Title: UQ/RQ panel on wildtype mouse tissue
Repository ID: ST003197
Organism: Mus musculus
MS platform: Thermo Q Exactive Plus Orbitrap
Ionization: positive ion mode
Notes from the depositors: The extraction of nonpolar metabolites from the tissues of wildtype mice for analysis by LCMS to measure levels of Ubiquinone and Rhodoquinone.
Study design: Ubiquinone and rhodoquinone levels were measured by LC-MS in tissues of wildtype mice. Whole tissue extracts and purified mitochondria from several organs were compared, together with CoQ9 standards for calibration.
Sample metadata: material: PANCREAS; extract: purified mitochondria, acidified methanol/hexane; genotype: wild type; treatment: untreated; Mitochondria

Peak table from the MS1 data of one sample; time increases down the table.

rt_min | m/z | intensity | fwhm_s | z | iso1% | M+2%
5.79 | 843.719 | 3.9e4 | 14 | - | - | -
5.79 | 643.612 | 2.5e4 | 12 | - | - | -
5.82 | 926.735 | 3.2e4 | 12 | - | - | -
5.83 | 621.630 | 7.6e4 | 12 | 1 | 58 | 16
5.83 | 700.554 | 2.2e4 | 23 | - | - | -
5.84 | 838.758 | 5.0e4 | 11 | 1 | 68 | -
5.84 | 792.582 | 3.4e4 | 30 | - | - | -
5.84 | 782.564 | 3.3e4 | 86 | - | - | -
5.84 | 679.486 | 3.1e4 | 32 | - | - | -
5.84 | 808.581 | 2.7e4 | 10 | - | - | -
5.84 | 836.577 | 2.4e4 | 11 | - | - | -
5.84 | 789.625 | 2.4e4 | 46 | - | - | -
5.84 | 866.796 | 2.3e4 | 17 | - | - | -
5.84 | 774.570 | 2.2e4 | 10 | - | - | -
5.84 | 854.587 | 2.2e4 | 40 | - | - | -
5.85 | 610.615 | 7.6e4 | 22 | 1 | 49 | -
5.85 | 843.708 | 3.8e4 | 11 | - | - | -
5.85 | 738.513 | 2.5e4 | 38 | - | - | -
5.86 | 856.736 | 5.3e4 | 7 | 1 | 66 | -
5.87 | 864.779 | 3.7e4 | 12 | 1 | 57 | -
5.87 | 806.569 | 2.6e4 | 15 | - | - | -
5.87 | 636.670 | 2.6e4 | 4 | 1 | 54 | -
5.87 | 666.686 | 2.1e4 | 4 | - | - | -
5.88 | 710.506 | 2.2e4 | 12 | - | - | -
5.89 | 802.771 | 3.2e4 | 7 | 1 | 63 | -
5.89 | 824.760 | 2.5e4 | 6 | 1 | 79 | -
5.89 | 687.385 | 2.3e4 | 7 | - | - | -
5.90 | 834.596 | 2.5e4 | 18 | - | - | -
5.90 | 690.526 | 2.1e4 | 28 | - | - | -
5.91 | 776.749 | 6.2e4 | 7 | 1 | 60 | -
5.91 | 951.743 | 4.8e4 | 5 | 1 | 75 | 32
5.91 | 967.708 | 4.7e4 | 5 | 1 | 71 | 32
5.91 | 798.744 | 3.5e4 | 4 | 1 | 77 | -
5.91 | 787.606 | 3.4e4 | 41 | - | - | -
5.91 | 631.641 | 3.4e4 | 5 | - | - | -
5.91 | 638.650 | 3.2e4 | 35 | 1 | 50 | -
5.91 | 926.745 | 3.2e4 | 3 | - | - | -
5.91 | 927.736 | 2.4e4 | 4 | - | - | -
5.92 | 925.728 | 4.2e4 | 10 | - | - | -
5.92 | 941.692 | 3.4e4 | 12 | 1 | 64 | -
5.92 | 758.737 | 3.1e4 | 6 | - | - | -
5.92 | 900.747 | 2.7e4 | 2 | - | - | -
5.94 | 660.668 | 7.6e4 | 9 | 1 | 55 | 15
5.94 | 832.625 | 2.3e4 | 10 | - | - | -
5.96 | 702.413 | 2.5e4 | 18 | - | - | -
5.96 | 836.586 | 2.5e4 | 21 | - | - | -
5.97 | 895.730 | 4.5e4 | 7 | - | - | -
5.99 | 907.650 | 2.1e4 | 20 | - | - | -
6.00 | 891.672 | 6.2e4 | 10 | 1 | 76 | -
6.00 | 635.465 | 3.2e4 | 65 | - | - | -
6.01 | 925.815 | 3.5e4 | 7 | - | - | -
6.01 | 642.510 | 3.4e4 | 38 | 1 | 51 | -
6.01 | 849.693 | 3.0e4 | 7 | 1 | 64 | -
6.01 | 601.461 | 2.4e4 | 25 | - | - | -
6.02 | 924.801 | 5.6e4 | 10 | - | - | -
6.02 | 959.679 | 3.3e4 | 7 | 1 | 61 | 59
6.02 | 920.685 | 2.6e4 | 10 | - | - | -
6.02 | 900.776 | 2.4e4 | 9 | - | - | -
6.02 | 865.650 | 2.2e4 | 6 | - | - | -
6.05 | 872.765 | 6.4e4 | 10 | - | - | -
6.05 | 895.716 | 3.9e4 | 6 | - | - | -
6.05 | 748.543 | 2.4e4 | 6 | - | - | -
6.05 | 665.584 | 2.2e4 | 8 | - | - | -
6.06 | 864.779 | 2.2e4 | 9 | - | - | -
6.07 | 779.150 | 3.3e4 | 6 | 1 | 72 | 78
6.08 | 687.388 | 2.1e4 | 12 | - | - | -
6.08 | 760.461 | 2.1e4 | 7 | 1 | 68 | -
6.11 | 780.548 | 2.7e4 | 31 | - | - | -
6.11 | 818.731 | 2.2e4 | 6 | 1 | 64 | -
6.13 | 610.618 | 7.4e4 | 15 | - | - | -
6.13 | 948.802 | 4.9e4 | 7 | 1 | 76 | -
6.15 | 835.576 | 2.1e4 | 4 | - | - | -
6.16 | 752.639 | 4.5e4 | 5 | 1 | 61 | 24
6.16 | 611.626 | 2.8e4 | 9 | - | - | -
6.16 | 792.586 | 2.8e4 | 10 | - | - | -
6.17 | 794.641 | 2.4e4 | 2 | - | - | -
6.18 | 923.787 | 5.6e4 | 21 | - | - | -
6.19 | 834.595 | 2.2e4 | 5 | - | - | -
6.20 | 686.547 | 3.8e4 | 39 | 1 | 45 | -
6.20 | 927.746 | 3.1e4 | 25 | 1 | 64 | 34
6.20 | 811.570 | 2.5e4 | 28 | - | - | -
6.20 | 888.522 | 2.2e4 | 4 | 1 | 82 | -
6.21 | 866.805 | 2.1e4 | 6 | - | - | -
6.22 | 884.778 | 2.2e4 | 9 | - | - | -
6.24 | 611.613 | 3.2e4 | 9 | - | - | -
6.26 | 737.541 | 3.5e4 | 4 | - | - | -
6.26 | 645.499 | 2.4e4 | 86 | - | - | -
6.26 | 776.583 | 2.2e4 | 4 | - | - | -
6.28 | 908.754 | 2.6e4 | 6 | 1 | 73 | -
6.28 | 918.691 | 2.1e4 | 11 | - | - | -
6.29 | 787.618 | 2.6e4 | 7 | - | - | -
6.30 | 635.470 | 2.8e4 | 4 | - | - | -
6.31 | 774.447 | 3.0e4 | 22 | - | - | -
6.31 | 836.583 | 2.3e4 | 14 | - | - | -
6.31 | 834.593 | 2.1e4 | 5 | - | - | -
6.31 | 728.581 | 2.1e4 | 6 | - | - | -
6.32 | 787.608 | 3.1e4 | 26 | - | - | -
6.32 | 737.555 | 2.9e4 | 7 | - | - | -
6.32 | 943.722 | 2.6e4 | 6 | - | - | -
6.32 | 774.439 | 2.2e4 | 6 | - | - | -
